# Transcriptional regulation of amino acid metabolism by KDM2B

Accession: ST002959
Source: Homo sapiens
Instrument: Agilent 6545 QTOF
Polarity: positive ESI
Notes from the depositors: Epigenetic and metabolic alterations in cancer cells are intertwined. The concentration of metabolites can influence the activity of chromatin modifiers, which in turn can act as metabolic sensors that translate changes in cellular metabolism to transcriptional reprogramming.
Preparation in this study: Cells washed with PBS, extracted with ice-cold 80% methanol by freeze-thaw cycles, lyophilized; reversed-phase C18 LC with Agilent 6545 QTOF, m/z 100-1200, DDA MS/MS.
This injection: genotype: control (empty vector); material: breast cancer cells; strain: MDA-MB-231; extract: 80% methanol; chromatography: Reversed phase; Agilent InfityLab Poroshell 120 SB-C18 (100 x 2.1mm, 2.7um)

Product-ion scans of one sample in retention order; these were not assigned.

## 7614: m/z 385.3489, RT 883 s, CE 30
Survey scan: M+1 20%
{"peak_mz": [371.3350,147.0839,133.0676,111.0111,101.0420,96.9956,95.0169,81.0009,77.0064,62.9904],
 "height": [404,273,305,437,278,256,1000,264,404,707]}

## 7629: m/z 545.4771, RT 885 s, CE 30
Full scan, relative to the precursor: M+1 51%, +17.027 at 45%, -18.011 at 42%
{"peak_mz": [489.4196,434.3598,433.3570,378.2926,377.2898,363.2755,237.1348,197.0671,181.0703,156.9992],
 "height": [79,98,661,112,1000,83,69,92,91,237]}

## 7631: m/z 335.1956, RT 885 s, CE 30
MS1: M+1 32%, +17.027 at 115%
{"peak_mz": [255.1084,248.1736,247.1678,220.1783,219.1750,191.0158,163.1110,57.0709],
 "height": [23,85,1000,38,788,22,22,41]}

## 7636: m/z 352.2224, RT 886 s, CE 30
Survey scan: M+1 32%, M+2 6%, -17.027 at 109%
{"peak_mz": [279.1801,255.1080,248.1736,247.1714,219.1749,101.0420,95.0169,62.9905,57.0709],
 "height": [24,45,97,1000,157,33,20,35,22]}

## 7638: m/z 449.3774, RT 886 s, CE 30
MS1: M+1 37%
{"peak_mz": [449.3768,432.4004,423.2113,277.7829,156.9976,98.9846,85.1018,78.0514,71.0863,57.0709],
 "height": [1000,368,201,192,214,488,316,165,395,322]}

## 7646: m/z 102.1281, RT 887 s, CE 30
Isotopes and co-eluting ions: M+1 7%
{"peak_mz": [102.1286,74.0972,72.0818,58.0660,57.0709],
 "height": [1000,134,23,52,8]}

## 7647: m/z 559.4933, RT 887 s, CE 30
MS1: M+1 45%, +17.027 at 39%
{"peak_mz": [489.4191,434.3518,433.3495,391.3067,378.2927,377.2899,237.1350,197.0651,181.0706,156.9993],
 "height": [133,135,719,76,121,1000,91,86,122,220]}

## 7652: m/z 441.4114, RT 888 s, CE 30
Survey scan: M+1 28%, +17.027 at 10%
{"peak_mz": [371.3348,175.1159,111.0111,109.0322,101.0420,96.9956,95.0168,81.0008,77.0063,62.9908],
 "height": [155,449,636,591,362,303,904,348,590,1000]}

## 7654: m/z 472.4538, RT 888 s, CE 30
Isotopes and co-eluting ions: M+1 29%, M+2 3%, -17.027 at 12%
{"peak_mz": [454.4433,300.1825,163.0597,141.0025,97.0655,88.0763,62.9904,62.0610,57.0709,55.0552],
 "height": [416,346,467,401,339,417,330,1000,896,556]}

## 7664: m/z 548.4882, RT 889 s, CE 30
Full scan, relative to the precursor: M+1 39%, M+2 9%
{"peak_mz": [475.4007,420.3358,419.3406,379.2672,377.2907,364.2764,363.2766,361.2607,255.1090,199.0451],
 "height": [83,89,600,119,109,141,1000,77,70,105]}

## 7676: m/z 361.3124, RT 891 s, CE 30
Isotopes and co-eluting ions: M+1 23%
{"peak_mz": [361.3146,329.2859,161.0988,147.0840,133.0676,125.0264,111.0110,109.0323,95.0169,77.0057],
 "height": [71,92,45,119,145,220,92,1000,164,38]}

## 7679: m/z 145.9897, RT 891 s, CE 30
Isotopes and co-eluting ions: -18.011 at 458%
{"peak_mz": [113.9642,84.9598,53.0340],
 "height": [1000,730,828]}

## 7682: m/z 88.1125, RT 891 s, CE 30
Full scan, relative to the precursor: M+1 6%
{"peak_mz": [72.9988,72.0452,71.0693,70.0657,69.0707,68.0504,60.0819,56.9432,56.0503,53.0032],
 "height": [186,28,22,1000,25,28,92,22,61,31]}

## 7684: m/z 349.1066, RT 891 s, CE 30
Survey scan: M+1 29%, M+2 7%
{"peak_mz": [349.1066,332.0977,331.0958,307.0970,289.0854,136.0626,95.0168,85.1019,71.0864,57.0710],
 "height": [201,109,1000,67,221,42,48,67,90,99]}

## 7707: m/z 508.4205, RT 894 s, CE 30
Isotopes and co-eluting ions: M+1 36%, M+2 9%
{"peak_mz": [357.3545,301.2904,174.9734,135.0834,131.0883,117.0738,85.1018,75.0265,71.0863,57.0709],
 "height": [946,992,715,428,410,1000,373,468,389,615]}

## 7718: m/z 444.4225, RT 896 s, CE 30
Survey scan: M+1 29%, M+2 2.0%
{"peak_mz": [371.3347,175.1158,137.0628,117.0375,101.0419,96.9956,95.0168,78.9856,77.0063,62.9908],
 "height": [487,575,141,119,244,283,247,335,563,1000]}

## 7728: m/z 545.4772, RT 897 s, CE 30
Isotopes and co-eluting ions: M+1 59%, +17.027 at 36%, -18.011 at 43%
{"peak_mz": [489.4198,434.3525,433.3493,378.2926,377.2899,375.2757,363.2766,197.0651,181.0707,156.9995],
 "height": [98,115,751,119,1000,73,107,88,105,204]}

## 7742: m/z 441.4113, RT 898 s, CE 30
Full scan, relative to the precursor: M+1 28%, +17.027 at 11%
{"peak_mz": [175.1156,111.0110,109.0321,101.0419,96.9956,95.0167,81.0008,78.9856,77.0063,62.9908],
 "height": [321,484,489,314,193,688,240,163,596,1000]}

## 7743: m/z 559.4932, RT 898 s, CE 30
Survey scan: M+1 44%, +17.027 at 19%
{"peak_mz": [489.4183,434.3596,433.3568,391.3063,378.2924,377.2895,375.2737,237.1348,181.0710,156.9980],
 "height": [134,147,833,88,156,1000,81,83,93,223]}

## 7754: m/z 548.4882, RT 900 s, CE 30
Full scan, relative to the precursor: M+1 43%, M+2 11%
{"peak_mz": [435.3289,420.3365,419.3405,379.2679,377.2910,364.2764,363.2766,361.2609,255.1077,199.0449],
 "height": [69,85,537,117,98,116,1000,66,64,106]}

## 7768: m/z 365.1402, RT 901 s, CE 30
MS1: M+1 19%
{"peak_mz": [365.1427,352.1268,351.1259,336.0993,335.0970,333.1154,321.1156,319.0634,291.1048,275.0711],
 "height": [92,111,1000,43,377,42,40,59,151,35]}

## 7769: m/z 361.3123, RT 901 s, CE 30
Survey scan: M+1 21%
{"peak_mz": [361.3140,329.2863,161.0987,147.0839,133.0677,125.0264,111.0111,109.0323,95.0169,91.0214],
 "height": [61,83,44,121,149,197,83,1000,165,46]}

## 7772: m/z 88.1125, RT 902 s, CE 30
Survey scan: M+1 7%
{"peak_mz": [72.9989,72.0452,71.0693,70.0658,69.0707,60.0818,56.0503],
 "height": [179,39,22,1000,25,77,65]}

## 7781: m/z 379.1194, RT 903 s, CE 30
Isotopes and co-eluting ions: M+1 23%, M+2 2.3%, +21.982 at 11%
{"peak_mz": [379.1171,351.1257,335.0968,324.0609,323.0568,295.0642,267.9981,266.9937,238.9985,57.0707],
 "height": [161,421,105,103,1000,534,75,969,169,708]}

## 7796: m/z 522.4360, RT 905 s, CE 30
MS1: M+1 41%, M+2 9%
{"peak_mz": [410.2866,409.2798,229.0556,213.0616,187.0087,172.9928,171.0136,156.9994,154.9834,138.9885],
 "height": [93,677,190,917,102,731,82,1000,99,95]}

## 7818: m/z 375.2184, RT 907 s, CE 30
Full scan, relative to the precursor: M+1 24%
{"peak_mz": [361.3154,347.1909,329.2867,329.1785,311.1694,147.0841,133.0680,125.0264,109.0323,95.0170],
 "height": [73,72,68,220,66,97,91,190,1000,59]}

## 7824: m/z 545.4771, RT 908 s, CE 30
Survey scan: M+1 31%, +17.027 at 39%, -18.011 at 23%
{"peak_mz": [489.4196,434.3592,433.3573,378.2923,377.2896,363.2759,237.1346,197.0649,181.0705,156.9993],
 "height": [96,88,708,118,1000,97,75,82,83,219]}

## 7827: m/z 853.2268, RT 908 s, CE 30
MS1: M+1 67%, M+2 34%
{"peak_mz": [428.1167,427.1193,410.1132,409.1066,333.0752,121.0288],
 "height": [97,1000,33,234,115,255]}

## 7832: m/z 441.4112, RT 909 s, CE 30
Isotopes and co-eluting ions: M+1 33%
{"peak_mz": [175.1158,111.0110,109.0322,101.0419,96.9955,95.0168,81.0008,78.9857,77.0063,62.9908],
 "height": [335,468,432,310,175,576,217,158,616,1000]}

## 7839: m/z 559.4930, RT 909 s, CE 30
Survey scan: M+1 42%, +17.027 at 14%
{"peak_mz": [489.4187,434.3596,433.3568,391.3059,378.2928,377.2895,237.1348,197.0650,181.0706,156.9977],
 "height": [127,128,787,73,139,1000,85,77,92,216]}

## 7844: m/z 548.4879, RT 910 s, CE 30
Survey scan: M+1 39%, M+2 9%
{"peak_mz": [475.4011,435.3357,420.3442,419.3402,379.2674,377.2903,364.2768,363.2765,255.1085,199.0454],
 "height": [70,69,86,563,125,115,120,1000,61,114]}

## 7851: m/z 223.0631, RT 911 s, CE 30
{"peak_mz": [223.0636,209.0116,207.0336,178.1235,177.0554,164.1155,163.1110,149.0232,107.0490,73.0406],
 "height": [425,42,112,63,61,51,1000,228,45,78]}

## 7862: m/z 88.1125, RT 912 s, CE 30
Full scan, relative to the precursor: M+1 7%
{"peak_mz": [72.9988,72.0452,71.0693,70.0657,69.0707,68.0504,60.0818,56.0503],
 "height": [195,38,27,1000,37,32,65,71]}

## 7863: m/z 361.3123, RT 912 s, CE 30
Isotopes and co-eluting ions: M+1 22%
{"peak_mz": [361.3139,329.2860,161.0988,147.0840,133.0677,125.0264,111.0111,109.0323,95.0169,77.0057],
 "height": [72,93,44,133,156,193,95,1000,159,40]}

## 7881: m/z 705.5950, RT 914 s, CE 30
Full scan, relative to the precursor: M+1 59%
{"peak_mz": [279.2069,223.1459,220.1783,219.1749,163.1113,73.0402],
 "height": [56,36,80,1000,59,36]}

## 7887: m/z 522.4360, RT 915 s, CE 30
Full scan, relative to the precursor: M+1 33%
{"peak_mz": [490.4159,410.2867,409.2789,229.0554,213.0613,172.9925,171.0136,156.9991,154.9832,138.9875],
 "height": [97,112,670,179,778,700,94,1000,110,104]}

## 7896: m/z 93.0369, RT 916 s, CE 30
{"peak_mz": [91.0552,79.0217,67.0834,62.9212,61.0293,53.0395],
 "height": [490,470,136,131,1000,336]}

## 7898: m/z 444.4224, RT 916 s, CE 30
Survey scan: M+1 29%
{"peak_mz": [371.3349,175.1158,117.0375,101.0419,96.9955,95.0167,81.0007,78.9856,77.0063,62.9908],
 "height": [542,604,150,315,296,259,124,355,614,1000]}

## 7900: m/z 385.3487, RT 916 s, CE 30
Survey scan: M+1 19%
{"peak_mz": [371.3346,147.0837,133.0675,111.0110,109.0321,101.0419,95.0168,81.0008,77.0063,62.9908],
 "height": [381,250,309,430,246,258,1000,256,430,708]}

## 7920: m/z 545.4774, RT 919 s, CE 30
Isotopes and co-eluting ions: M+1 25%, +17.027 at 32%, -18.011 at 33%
{"peak_mz": [489.4191,434.3515,433.3570,391.3061,378.2925,377.2896,363.2767,197.0652,181.0708,156.9978],
 "height": [104,83,713,82,125,1000,100,96,119,220]}

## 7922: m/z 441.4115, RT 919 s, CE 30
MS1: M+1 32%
{"peak_mz": [371.3338,175.1157,111.0110,109.0322,101.0419,95.0168,81.0008,78.9857,77.0063,62.9908],
 "height": [150,368,432,405,316,525,193,156,665,1000]}

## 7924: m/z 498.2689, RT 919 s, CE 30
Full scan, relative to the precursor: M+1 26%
{"peak_mz": [324.1174,323.1122,295.1173,205.1229,204.0592,203.0546,175.0607,149.0596,107.0492,57.0710],
 "height": [64,826,55,61,43,1000,60,429,875,116]}

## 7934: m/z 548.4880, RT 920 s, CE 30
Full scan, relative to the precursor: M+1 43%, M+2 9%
{"peak_mz": [475.4008,435.3363,420.3430,419.3401,379.2660,377.2904,364.2764,363.2764,361.2607,199.0458],
 "height": [64,71,82,572,119,89,130,1000,67,102]}

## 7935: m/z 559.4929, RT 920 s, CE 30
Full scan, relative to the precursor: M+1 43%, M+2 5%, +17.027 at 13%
{"peak_mz": [489.4182,434.3591,433.3567,391.3058,378.2922,377.2895,375.2740,237.1347,181.0707,156.9978],
 "height": [127,136,802,72,145,1000,71,85,106,224]}

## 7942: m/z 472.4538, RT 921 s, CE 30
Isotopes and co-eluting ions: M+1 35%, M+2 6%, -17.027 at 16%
{"peak_mz": [472.4563,454.4433,387.1082,181.0706,163.0597,141.0025,95.0169,62.0611,57.0710,55.0552],
 "height": [391,286,510,321,336,346,214,1000,490,331]}

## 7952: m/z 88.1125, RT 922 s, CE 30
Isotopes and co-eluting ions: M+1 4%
{"peak_mz": [88.1132,72.9989,70.0657,69.0707,68.0504,61.0117,60.0818,58.0660,56.0503,53.0032],
 "height": [1000,44,247,12,7,8,23,5,19,5]}

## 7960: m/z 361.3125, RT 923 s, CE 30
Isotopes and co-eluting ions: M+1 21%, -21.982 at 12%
{"peak_mz": [361.3137,329.2859,164.0793,163.0771,147.0839,133.0676,125.0264,111.0111,109.0323,95.0169],
 "height": [62,91,58,81,131,139,199,87,1000,158]}

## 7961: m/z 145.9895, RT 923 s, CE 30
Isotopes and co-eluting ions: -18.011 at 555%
{"peak_mz": [118.9684,97.7283,84.9605,81.8054,78.2046,77.6053,75.2142,73.5072,72.8193,71.1165],
 "height": [691,1000,442,441,355,271,300,275,273,259]}

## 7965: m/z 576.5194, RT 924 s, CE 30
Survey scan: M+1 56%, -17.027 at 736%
{"peak_mz": [576.5189,548.3562,455.2622,245.0330,193.1545,161.0542,71.0380,68.9489],
 "height": [555,562,796,396,343,346,1000,333]}

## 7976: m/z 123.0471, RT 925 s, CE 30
{"peak_mz": [109.0324,95.0169,91.0701,90.9039,81.0708,80.0503,79.0217,77.0058,67.0552,54.9697],
 "height": [1000,93,44,525,233,92,77,51,114,45]}

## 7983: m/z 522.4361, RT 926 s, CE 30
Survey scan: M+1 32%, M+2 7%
{"peak_mz": [490.4055,410.2777,409.2796,229.0554,213.0612,172.9925,171.0134,156.9992,154.9831,138.9877],
 "height": [101,94,708,234,854,718,113,1000,107,97]}

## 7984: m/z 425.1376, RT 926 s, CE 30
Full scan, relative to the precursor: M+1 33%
{"peak_mz": [425.1415,355.2617,332.0973,331.0952,122.0317,121.0291,96.9958,95.0161,62.9905,57.0710],
 "height": [739,90,53,414,40,1000,40,27,22,37]}

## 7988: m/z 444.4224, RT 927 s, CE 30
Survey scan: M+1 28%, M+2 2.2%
{"peak_mz": [371.3348,175.1159,157.1039,137.0628,101.0419,96.9956,95.0168,78.9857,77.0063,62.9908],
 "height": [457,586,132,137,292,275,231,406,612,1000]}

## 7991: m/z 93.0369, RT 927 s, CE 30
{"peak_mz": [91.0552,79.0217,77.0064,69.9191,61.0293,53.0395],
 "height": [609,323,372,822,1000,282]}

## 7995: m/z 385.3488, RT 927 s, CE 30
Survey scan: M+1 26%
{"peak_mz": [371.3345,147.0837,133.0675,111.0110,101.0418,96.9955,95.0168,81.0008,77.0063,62.9908],
 "height": [430,255,310,452,295,254,1000,256,489,810]}

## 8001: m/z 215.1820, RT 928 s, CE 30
{"peak_mz": [177.1310,158.0267,141.0007,135.0834,103.0580,93.0375,79.0217,75.0270,61.0112,57.0709],
 "height": [262,123,238,102,116,111,165,122,291,1000]}

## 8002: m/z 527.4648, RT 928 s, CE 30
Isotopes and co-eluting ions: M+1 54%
{"peak_mz": [433.3490,378.2922,377.2899,375.2759,197.0651,190.9828,181.0706,156.9994,141.0040,138.9883],
 "height": [294,114,1000,95,116,118,133,542,104,152]}

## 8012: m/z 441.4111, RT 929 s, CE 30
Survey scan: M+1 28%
{"peak_mz": [175.1156,111.0110,109.0321,101.0419,96.9955,95.0167,81.0008,78.9856,77.0063,62.9908],
 "height": [337,405,388,357,124,475,143,186,674,1000]}

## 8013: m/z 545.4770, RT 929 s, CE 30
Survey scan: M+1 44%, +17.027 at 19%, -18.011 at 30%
{"peak_mz": [489.4183,434.3591,433.3567,378.2922,377.2894,363.2761,237.1347,197.0654,181.0706,156.9978],
 "height": [111,118,734,125,1000,109,80,81,104,250]}

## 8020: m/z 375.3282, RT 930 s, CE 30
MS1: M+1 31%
{"peak_mz": [361.3138,329.2859,329.1788,255.2316,147.0840,133.0678,125.0264,109.0323,95.0169,91.0215],
 "height": [66,84,48,35,103,96,193,1000,58,38]}
